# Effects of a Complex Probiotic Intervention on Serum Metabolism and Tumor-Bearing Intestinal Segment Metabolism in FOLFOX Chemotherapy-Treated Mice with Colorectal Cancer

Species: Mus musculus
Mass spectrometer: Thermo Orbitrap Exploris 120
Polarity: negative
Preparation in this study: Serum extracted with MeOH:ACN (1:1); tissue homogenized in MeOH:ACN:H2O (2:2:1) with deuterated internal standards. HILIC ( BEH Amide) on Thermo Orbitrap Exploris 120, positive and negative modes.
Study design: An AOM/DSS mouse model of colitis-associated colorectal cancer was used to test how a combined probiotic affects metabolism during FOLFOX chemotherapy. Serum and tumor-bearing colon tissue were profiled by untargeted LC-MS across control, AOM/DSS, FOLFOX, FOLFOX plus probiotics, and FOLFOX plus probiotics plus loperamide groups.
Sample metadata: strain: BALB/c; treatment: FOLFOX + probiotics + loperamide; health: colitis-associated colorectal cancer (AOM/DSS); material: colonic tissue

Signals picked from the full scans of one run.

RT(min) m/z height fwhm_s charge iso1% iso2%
4.52 759.024 1.6e5 4 - - -
4.52 379.006 1.6e5 5 - - -
4.52 629.894 1.6e5 9 - - -
4.52 514.939 1.5e5 7 - - -
4.52 890.870 1.4e5 6 - - -
4.53 455.924 5.8e5 9 - - -
4.53 158.925 5.1e5 20 - - -
4.53 531.917 4.7e5 9 - - -
4.53 651.876 2.8e5 10 - - -
4.53 390.899 2.8e5 16 - - -
4.53 471.897 2.6e5 9 - - -
4.53 792.895 2.5e5 7 - - -
4.53 296.981 2.5e5 17 - - -
4.53 379.928 1.5e5 10 - - -
4.53 933.912 1.3e5 6 - - -
4.54 553.901 3.1e5 10 - - -
4.54 477.906 1.6e5 10 - - -
4.54 667.849 1.4e5 9 - - -
4.54 395.902 1.4e5 9 - - -
4.54 555.863 1.3e5 10 - - -
4.55 400.027 6.2e5 2 - - -
4.55 554.121 2.6e5 3 - - -
4.55 333.027 1.4e5 3 - - -
4.57 807.096 3.2e5 3 - - -
4.57 633.124 3.1e5 3 1 29 -
4.57 667.062 2.9e5 3 1 33 46
4.57 731.101 2.7e5 3 - - -
4.57 191.028 2.6e5 48 - - -
4.57 752.161 1.9e5 3 - - -
4.57 829.077 1.7e5 3 - - -
4.57 306.066 1.7e5 3 - - -
4.57 850.138 1.6e5 3 - - -
4.57 747.075 1.5e5 3 - - -
4.61 519.030 4.6e5 6 1 10 -
4.61 323.077 2.5e5 6 - - -
4.61 638.989 1.4e5 7 - - -
4.61 834.941 1.4e5 7 - - -
4.61 98.973 1.3e5 25 - - -
4.62 421.053 3.1e5 6 - - -
4.62 714.983 2.4e5 7 - - -
4.62 617.006 2.2e5 7 - - -
4.62 812.960 1.7e5 7 - - -
4.62 736.965 1.4e5 7 - - -
4.63 168.042 1.3e6 7 1 4 -
4.63 191.010 2.9e5 50 - - -
4.63 541.012 1.5e5 7 - - -
4.63 583.059 1.4e5 6 - - -
4.63 191.034 1.3e5 25 - - -
4.64 475.988 1.5e6 9 1 7 5
4.64 378.011 9.8e5 8 1 6 3
4.64 595.947 4.0e5 9 - - -
4.64 399.993 3.8e5 9 - - -
4.64 561.076 3.8e5 6 - - -
4.64 659.053 2.8e5 6 - - -
4.64 757.029 2.6e5 6 - - -
4.64 89.991 2.4e5 72 - - -
4.64 855.007 1.7e5 6 - - -
4.64 362.037 1.7e5 9 - - -
4.64 791.899 1.6e5 9 - - -
4.64 681.036 1.3e5 7 - - -
4.66 573.964 6.9e5 9 - - -
4.66 497.970 4.9e5 10 - - -
4.66 693.923 3.0e5 9 - - -
4.66 191.030 2.8e5 32 - - -
4.66 463.100 2.5e5 6 - - -
4.66 671.941 2.5e5 8 - - -
4.66 513.944 1.8e5 10 - - -
4.66 415.967 1.5e5 10 - - -
4.66 709.896 1.5e5 8 - - -
4.67 611.920 1.8e5 9 - - -
4.67 201.135 1.4e5 12 - - -
4.69 338.987 8.6e5 8 1 8 -
4.69 414.845 1.5e5 9 - - -
4.70 194.937 6.5e5 21 - - -
4.70 428.855 3.9e5 20 - - -
4.71 196.894 1.5e6 22 - - -
4.71 330.879 4.5e5 36 - - -
4.71 512.821 2.3e5 20 - - -
4.71 548.814 2.2e5 9 - - -
4.72 186.964 9.8e5 26 - - -
4.72 412.882 8.7e5 21 - - -
4.72 532.841 2.7e5 8 - - -
4.72 510.860 1.9e5 15 - - -
4.72 534.803 1.6e5 8 - - -
4.73 314.904 1.3e6 41 - - -
4.73 216.928 1.2e6 47 - - -
4.73 236.902 9.2e5 15 - - -
4.73 334.878 7.2e5 9 1 5 -
4.73 232.902 4.1e5 47 - - -
4.73 450.838 2.6e5 30 - - -
4.74 254.912 1.6e6 13 - - -
4.74 198.917 4.9e5 46 - - -
4.74 314.880 3.8e5 9 - - -
4.74 434.864 3.4e5 30 - - -
4.74 274.871 2.5e5 8 - - -
4.74 454.837 2.0e5 9 - - -
4.74 197.894 1.8e5 22 - - -
4.76 1024.836 3.8e5 3 2 90 -
4.77 625.184 2.7e5 3 - - -
4.77 291.082 1.7e5 25 - - -
4.79 467.034 7.9e5 9 1 9 -
4.79 565.010 3.3e5 7 - - -
4.79 684.969 1.4e5 10 - - -
4.80 271.080 6.8e5 11 1 6 -
4.80 293.062 6.4e5 16 1 7 -
4.80 343.993 5.7e5 8 1 14 -
4.80 369.058 3.0e5 9 - - -
4.80 543.168 2.9e5 6 1 17 -
4.80 131.082 2.3e5 11 - - -
4.80 445.192 2.1e5 7 1 18 -
4.80 641.145 1.9e5 7 - - -
4.80 156.936 1.7e5 9 - - -
4.80 504.991 1.7e5 9 - - -
4.80 565.151 1.4e5 9 - - -
4.81 228.920 1.0e6 10 - - -
4.81 270.938 9.0e5 32 - - -
4.81 489.017 4.1e5 12 1 8 -
4.81 309.036 2.2e5 18 - - -
4.81 413.021 1.6e5 22 - - -
4.81 510.999 1.6e5 17 - - -
4.81 428.995 1.4e5 18 - - -
4.82 255.107 4.5e5 18 - - -
4.83 391.039 5.2e5 14 1 8 -
4.83 586.993 2.9e5 11 - - -
4.83 407.013 1.6e5 15 - - -
4.86 145.098 1.6e6 10 1 7 -
4.86 159.965 4.8e5 36 - - -
4.86 243.074 1.4e5 14 - - -
4.87 265.056 3.7e5 10 - - -
4.87 281.030 1.4e5 9 - - -
4.87 88.991 1.3e5 19 - - -
4.88 323.145 3.4e5 6 - - -
4.89 421.122 2.2e5 6 - - -
4.89 281.014 2.1e5 29 - - -
4.94 282.974 6.8e5 28 - - -
4.94 191.030 2.3e5 19 - - -
4.96 281.978 1.8e5 26 - - -
4.97 274.989 2.3e5 25 - - -
4.99 118.998 4.6e5 30 - - -
5.06 90.027 1.7e5 70 - - -
5.07 336.886 4.1e5 33 - - -
5.09 269.942 2.6e5 32 - - -
5.09 356.860 2.2e5 32 - - -
5.10 294.992 1.5e6 21 1 8 3
5.10 228.920 7.2e5 18 - - -
5.10 196.894 6.7e5 17 - - -
5.10 313.003 4.6e5 25 - - -
5.10 293.996 3.6e5 22 - - -
5.10 330.996 2.7e5 24 1 16 -
5.10 209.975 2.4e5 33 - - -
5.10 103.035 1.3e5 118 - - -
5.12 210.972 1.0e6 33 - - -
5.12 116.928 5.9e5 26 - - -
5.12 352.860 3.0e5 34 - - -
5.12 274.871 2.5e5 12 - - -
5.14 348.915 3.4e5 21 1 19 -
5.14 309.855 2.6e5 18 - - -
5.14 116.982 2.1e5 40 - - -
5.14 385.004 1.8e5 16 - - -
5.15 312.855 4.0e5 17 - - -
5.15 306.856 2.5e5 16 - - -
5.15 314.858 1.7e5 12 - - -
5.15 280.909 1.4e5 21 - - -
5.16 366.926 1.3e6 15 1 17 10
5.16 287.952 1.2e6 21 - - -
5.16 234.913 1.1e6 15 - - -
5.16 252.923 9.3e5 15 - - -
5.16 195.905 9.0e5 19 1 8 -
5.16 289.948 6.3e5 21 - - -
5.16 312.890 4.8e5 12 1 16 -
5.16 371.973 4.6e5 14 - - -
5.16 330.900 3.2e5 13 1 16 -
5.16 192.911 3.2e5 18 - - -
5.16 310.854 2.9e5 16 - - -
5.16 450.947 2.8e5 12 1 22 -
5.16 276.894 2.4e5 25 - - -
5.16 390.980 2.3e5 20 1 17 -
5.16 84.951 2.0e5 35 - - -
5.16 132.030 2.0e5 34 - - -
5.16 274.880 1.9e5 13 - - -
5.16 311.855 1.8e5 16 - - -
5.16 308.854 1.5e5 17 - - -
5.16 240.870 1.5e5 23 - - -
5.16 396.854 1.3e5 22 - - -
5.16 387.832 1.3e5 10 - - -
5.17 262.952 1.3e6 22 - - -
5.17 340.930 9.0e5 20 1 15 -
5.17 82.954 6.1e5 33 - - -
5.17 273.882 4.8e5 15 - - -
5.17 350.859 3.9e5 11 1 33 -
5.17 246.949 3.9e5 31 - - -
5.17 298.931 3.3e5 28 - - -
5.17 365.929 3.2e5 13 - - -
5.17 290.945 3.2e5 22 - - -
5.17 444.903 2.7e5 11 1 29 17
5.17 390.831 1.9e5 11 - - -
5.17 284.919 1.5e5 16 - - -
5.18 178.972 7.7e5 47 - - -
5.18 196.903 2.7e5 20 - - -
5.18 301.905 1.5e5 26 - - -
5.18 256.918 1.4e5 35 - - -
5.19 200.943 2.1e5 24 - - -
5.19 418.902 1.7e5 33 - - -
5.19 294.905 1.5e5 21 - - -
5.21 181.947 3.7e5 37 - - -
5.21 260.975 1.9e5 27 - - -
5.21 254.882 1.4e5 14 - - -
5.22 166.983 5.7e5 36 - - -
5.22 154.062 3.2e5 41 - - -
5.22 173.965 2.1e5 31 - - -
5.22 227.101 1.6e5 18 - - -
5.23 227.004 2.6e5 29 - - -
5.25 154.947 8.0e5 23 - - -
5.25 247.989 3.5e5 38 - - -
5.27 236.952 2.9e5 27 1 17 -
5.27 282.957 2.1e5 21 - - -
5.28 314.928 1.8e5 24 - - -
5.29 172.957 1.2e6 23 - - -
5.29 232.924 3.0e5 23 - - -
5.29 283.028 1.5e5 36 - - -
5.30 232.978 2.0e5 21 - - -
5.32 313.930 7.6e5 18 - - -
5.32 196.994 1.8e5 26 - - -
5.32 237.950 1.7e5 21 - - -
5.33 258.081 1.7e5 24 - - -
5.33 278.000 1.6e5 23 - - -
5.33 254.959 1.3e5 64 - - -
5.37 336.898 3.2e5 27 1 23 -
5.40 223.019 1.8e5 26 - - -
5.41 275.934 1.5e5 34 - - -
5.43 258.921 1.8e5 34 - - -
5.43 278.928 1.7e5 33 - - -
5.46 276.931 6.1e5 33 - - -
5.49 114.936 1.3e5 44 - - -
